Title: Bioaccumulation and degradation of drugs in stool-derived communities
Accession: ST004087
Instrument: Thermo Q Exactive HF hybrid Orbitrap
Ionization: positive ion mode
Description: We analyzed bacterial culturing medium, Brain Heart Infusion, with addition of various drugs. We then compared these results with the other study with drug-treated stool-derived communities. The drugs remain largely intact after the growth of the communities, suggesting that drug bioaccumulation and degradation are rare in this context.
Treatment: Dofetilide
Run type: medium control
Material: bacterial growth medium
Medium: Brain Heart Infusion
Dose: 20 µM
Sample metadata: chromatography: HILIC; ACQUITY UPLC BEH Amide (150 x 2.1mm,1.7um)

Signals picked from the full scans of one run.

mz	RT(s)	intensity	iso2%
343.206	79	7.9e5	-
212.092	79	5.3e5	-
168.048	79	4.9e5	-
202.107	79	3.5e5	-
144.066	80	5.6e5	-
102.055	80	4.6e5	-
181.134	80	1.6e6	-
316.187	80	1.2e6	-
446.196	80	1.0e6	-
159.092	80	5.5e5	-
364.184	80	5.2e5	-
338.169	80	4.9e5	-
90.055	81	2.5e6	-
72.081	81	2.2e6	-
201.102	81	2.0e6	-
268.145	81	3.3e5	-
252.109	82	4.3e6	-
161.092	82	3.1e6	-
60.045	82	2.8e6	-
190.108	82	1.7e6	-
201.124	82	1.7e6	-
136.062	82	9.4e5	-
169.134	82	7.9e5	-
115.087	82	7.8e5	-
125.108	82	7.8e5	-
251.103	82	7.8e5	-
171.085	82	7.0e5	-
180.088	82	4.8e5	-
143.082	82	4.7e5	-
218.154	82	4.5e5	-
288.196	82	4.5e5	-
230.102	83	1.6e6	-
197.092	83	1.1e6	-
249.085	83	8.0e5	-
172.097	83	6.9e5	-
507.118	83	6.2e5	-
257.113	83	5.9e5	-
286.176	83	3.7e5	-
223.108	83	3.4e5	-
397.245	83	8.0e5	-
338.342	83	4.1e5	-
322.049	83	1.3e6	-
202.180	83	3.8e5	-
453.271	83	3.5e5	-
253.112	83	3.5e5	-
449.237	84	1.1e6	-
184.097	84	5.8e5	-
84.045	84	5.0e5	-
253.191	84	4.9e5	-
270.095	84	3.6e5	-
250.059	84	8.0e5	-
273.160	84	5.0e5	-
255.134	84	4.2e5	-
492.118	85	9.1e5	-
232.119	85	3.8e5	-
316.129	85	1.5e6	-
430.267	85	6.0e5	-
537.536	85	4.2e5	-
458.142	85	3.4e5	-
413.240	85	2.0e6	-
263.150	85	4.5e5	-
311.074	85	3.9e5	-
90.055	86	2.2e6	-
246.113	86	1.3e6	-
142.098	86	8.4e5	-
390.202	86	4.2e5	-
299.033	86	4.0e5	-
128.046	86	3.7e5	-
128.082	87	2.8e6	-
435.222	87	1.7e6	-
193.134	87	1.1e6	-
445.181	87	4.9e5	-
414.243	87	4.0e5	-
254.102	87	3.6e5	-
195.077	87	4.6e6	-
125.071	87	4.0e6	-
200.092	87	1.2e6	-
312.028	87	1.1e6	-
127.062	87	7.1e5	-
248.102	87	1.1e6	-
110.035	87	9.3e5	-
213.100	87	7.7e5	-
218.102	88	3.7e6	-
395.160	88	5.3e5	-
240.084	88	5.3e5	-
353.054	88	3.5e5	-
215.103	88	1.5e6	-
222.087	88	4.9e5	-
625.204	88	3.9e5	-
177.102	88	3.5e5	-
206.046	89	1.7e6	-
225.160	89	1.2e6	-
186.076	89	6.0e5	-
417.142	89	3.9e5	-
312.134	90	1.9e6	-
222.020	90	8.0e5	-
178.098	90	1.4e6	16
127.039	90	1.1e6	-
572.308	90	7.1e5	-
158.154	90	5.3e5	-
307.150	90	5.0e5	-
197.173	91	2.5e6	-
218.085	91	9.3e5	-
207.124	91	7.1e5	-
287.164	91	6.1e5	-
181.061	91	1.1e6	-
229.122	91	9.3e5	-
154.050	91	4.3e5	-
565.567	91	3.5e5	-
104.107	92	3.8e6	-
118.123	92	1.6e6	-
130.086	93	3.8e6	-
290.153	93	2.0e6	-
142.123	93	1.2e6	-
332.200	93	9.7e5	-
426.191	93	7.2e5	-
267.145	93	3.0e6	-
191.049	93	2.9e6	-
154.086	93	2.7e6	-
94.065	93	2.5e6	-
145.076	93	1.5e6	-
267.078	93	1.0e6	-
150.091	93	6.8e5	-
305.153	93	5.5e5	-
134.097	93	4.4e5	-
61.273	93	3.9e5	-
188.092	93	3.5e5	-
125.071	94	3.5e6	-
60.045	94	2.9e6	-
181.097	94	1.4e6	-
230.048	94	1.4e6	-
224.996	94	4.1e5	-
558.293	94	3.9e5	-
269.161	94	3.9e5	-
154.098	94	2.0e6	-
101.108	94	1.2e6	-
366.185	94	1.0e6	-
130.123	94	8.9e5	-
248.113	94	5.6e5	-
273.124	94	5.2e5	-
71.086	94	3.6e5	-
323.124	94	3.5e5	-
110.080	95	1.3e6	-
89.060	95	4.8e5	-
310.176	95	4.0e5	-
433.175	95	3.7e5	-
235.108	95	3.7e5	-
94.065	95	4.5e6	-
174.076	95	3.5e5	-
319.118	95	3.6e6	-
121.076	95	1.8e6	-
380.150	95	1.5e6	-
98.097	95	1.3e6	-
257.128	95	9.0e5	-
144.102	95	8.9e5	-
623.340	95	8.0e5	-
225.123	95	8.0e5	-
138.091	95	7.9e5	-
361.173	95	4.9e5	-
204.087	95	4.9e5	-
138.103	95	3.8e5	-
350.169	95	3.7e5	-
256.118	95	3.5e5	-
148.097	96	3.4e6	-
118.065	96	2.4e6	-
211.108	96	1.9e6	11
237.160	96	1.7e6	-
195.149	96	1.4e6	-
199.189	96	1.2e6	-
259.144	96	8.1e5	-
373.245	96	7.9e5	-
288.192	96	6.8e5	-
228.134	96	6.2e5	-
215.995	96	5.3e5	-
202.144	96	3.9e5	-
192.150	96	3.6e5	-
345.214	96	3.6e5	-
209.129	96	1.1e6	-
417.096	96	7.3e5	-
181.988	96	6.1e5	-
88.076	96	5.6e5	-
316.150	96	4.5e5	-
423.132	96	3.4e5	-
250.129	97	4.3e5	-
141.102	97	2.4e6	-
463.241	97	2.0e6	-
185.092	97	5.4e5	-
383.168	97	4.4e5	-
140.082	97	1.8e6	-
338.080	97	1.3e6	-
570.314	97	1.2e6	-
271.166	97	8.2e5	-
374.175	97	8.2e5	-
374.229	97	3.9e5	-
507.243	98	1.5e6	-
119.035	98	1.0e6	-
284.161	98	1.0e6	-
360.213	98	7.4e5	-
539.180	98	7.3e5	-
60.783	98	6.6e5	-
384.086	98	5.8e5	-
439.255	98	5.7e5	-
379.107	98	4.6e5	-
60.784	98	4.4e5	-
236.165	98	4.1e5	-
592.295	98	4.0e5	-
244.131	98	4.0e5	-
645.322	98	3.5e5	-
315.145	98	1.2e6	-
155.118	98	7.8e5	-
343.059	98	7.7e5	-
232.145	98	7.4e5	-
235.987	98	7.0e5	-
136.507	98	6.5e5	-
135.618	98	6.0e5	-
230.140	98	5.5e5	-
146.097	98	3.4e5	-
222.113	99	4.4e6	-
277.013	99	1.1e6	-
428.131	99	1.1e6	-
428.214	99	1.1e6	-
217.118	99	9.5e5	-
376.187	99	6.9e5	-
275.160	99	6.3e5	-
116.107	99	6.1e5	-
158.093	99	5.8e5	-
364.223	99	5.6e5	-
287.070	99	5.2e5	-
536.308	99	5.1e5	-
117.066	99	4.8e5	-
538.323	99	4.3e5	-
315.171	99	3.9e5	-
221.129	99	3.8e5	-
98.072	99	3.7e5	-
354.134	99	3.6e6	-
169.061	99	2.3e6	-
195.113	99	2.0e6	-
227.150	99	1.4e6	-
165.102	99	1.3e6	-
113.108	99	9.0e5	-
179.118	99	8.7e5	-
457.266	99	7.7e5	-
229.101	99	7.5e5	-
302.171	99	4.9e5	-
541.123	99	4.6e5	-
352.173	99	4.0e5	-
244.118	99	3.4e5	-
220.083	99	1.3e6	-
212.128	99	1.1e6	-
340.169	99	1.0e6	-
171.113	99	9.9e5	-
115.087	99	8.2e5	-
285.144	99	7.0e5	-
221.076	99	6.1e5	-
281.033	99	6.0e5	-
265.117	99	5.9e5	-
103.055	99	5.0e5	-
166.073	99	3.8e5	-
146.081	99	3.8e5	-
136.058	100	1.7e6	-
136.034	100	1.2e6	-
241.062	100	9.9e5	-
99.056	100	5.9e5	-
253.155	100	5.5e5	-
148.087	100	3.5e5	-
97.076	100	2.9e6	-
379.173	100	2.3e6	-
258.135	100	1.6e6	-
189.114	100	6.0e5	-
273.084	101	4.2e6	-
125.071	101	4.0e6	-
155.082	101	3.2e6	-
229.118	101	2.4e6	8
113.035	101	1.9e6	-
345.002	101	1.2e6	-
175.002	101	1.2e6	-
264.138	101	1.1e6	-
267.170	101	9.3e5	-
340.023	101	6.7e5	-
175.119	101	6.1e5	-
211.090	101	4.9e5	-
140.071	101	4.7e5	-
216.102	101	4.6e5	-
415.198	101	4.4e5	-
377.100	101	4.2e5	-
119.016	101	3.5e5	-
328.916	101	3.5e5	-
299.124	101	3.3e5	-
111.056	101	3.4e6	-
278.114	101	2.8e6	-
138.043	101	2.7e6	-
182.104	101	1.9e6	-
213.123	101	1.7e6	-
118.123	101	1.6e6	-
295.066	101	1.4e6	-
192.159	101	1.4e6	-
236.971	101	1.4e6	-
128.082	101	1.0e6	-
170.092	101	8.4e5	-
245.077	101	7.9e5	-
257.150	101	6.5e5	-
355.118	101	6.1e5	-
188.165	101	5.1e5	-
261.087	101	3.7e5	-
165.079	101	3.6e5	-
381.049	101	3.4e5	-
102.103	101	2.9e6	-
120.056	101	2.9e6	-
225.160	101	1.0e6	-
259.079	101	7.8e5	-
486.177	101	7.7e5	-
95.050	101	4.9e5	-
137.496	101	3.6e5	-
195.099	101	3.6e5	-
60.045	102	4.6e6	-
84.081	102	3.8e6	-
277.997	102	8.8e5	-
282.155	102	7.0e5	-
152.071	102	5.0e5	-
146.071	102	2.6e6	-
144.081	102	1.7e6	-
237.097	102	6.6e5	-
161.108	102	6.1e5	-
279.117	102	4.8e5	-
210.135	102	3.9e5	-
222.085	102	3.9e5	-
133.061	102	3.7e5	-
254.123	103	2.2e6	-
284.139	103	1.8e6	-
458.062	103	1.0e6	-
125.091	103	8.5e5	-
302.114	103	7.1e5	-
163.060	103	5.4e5	-
346.187	103	5.3e5	-
185.129	103	5.2e5	-
146.092	103	4.8e5	-
178.073	103	4.5e5	-
271.112	103	4.2e5	-
186.149	103	4.0e5	-
67.026	103	3.9e6	-
350.156	103	8.5e5	-
163.087	103	7.8e5	-
319.161	103	7.3e5	-
230.129	103	3.7e5	-
324.228	103	3.5e5	-
136.076	103	1.2e6	-
144.113	103	6.3e5	-
145.061	103	5.3e5	-
87.092	103	5.0e5	-
269.345	103	3.8e5	-
128.107	104	3.1e6	-
160.108	104	1.9e6	-
229.097	104	1.2e6	-
589.120	104	1.2e6	-
201.087	104	1.1e6	-
467.200	104	8.4e5	-
124.076	104	7.9e5	-
212.074	104	5.0e5	-
111.020	104	3.6e5	-
268.117	104	3.3e6	-
368.029	104	3.2e6	-
522.103	104	2.3e6	-
213.087	104	1.5e6	-
136.048	104	1.1e6	-
296.033	104	8.7e5	-
245.128	104	8.1e5	-
274.274	104	7.0e5	-
213.135	104	6.8e5	-
110.522	104	6.4e5	-
67.276	104	6.0e5	-
92.037	104	5.4e5	-
301.155	104	5.4e5	-
83.061	105	4.6e6	-
230.144	105	3.7e6	-
363.050	105	2.6e6	-
100.112	105	1.9e6	-
113.726	105	1.6e6	-
261.145	105	1.3e6	-
186.124	105	1.2e6	-
313.162	105	1.0e6	-
156.138	105	7.7e5	-
635.162	105	7.5e5	-
113.724	105	7.3e5	-
268.018	105	6.4e5	-
67.277	105	5.9e5	-
195.161	105	1.1e6	-
435.082	106	1.8e6	-
158.027	106	1.3e6	-
440.109	106	1.1e6	-
269.186	106	1.1e6	-
327.050	106	8.9e5	-
249.107	106	5.8e5	-
98.512	106	2.4e6	-
116.144	106	2.2e6	-
104.071	106	1.3e6	-
255.017	106	1.1e6	-
100.087	106	7.3e5	-
89.116	106	5.9e5	-
104.125	106	3.6e6	-
110.020	106	3.6e6	-
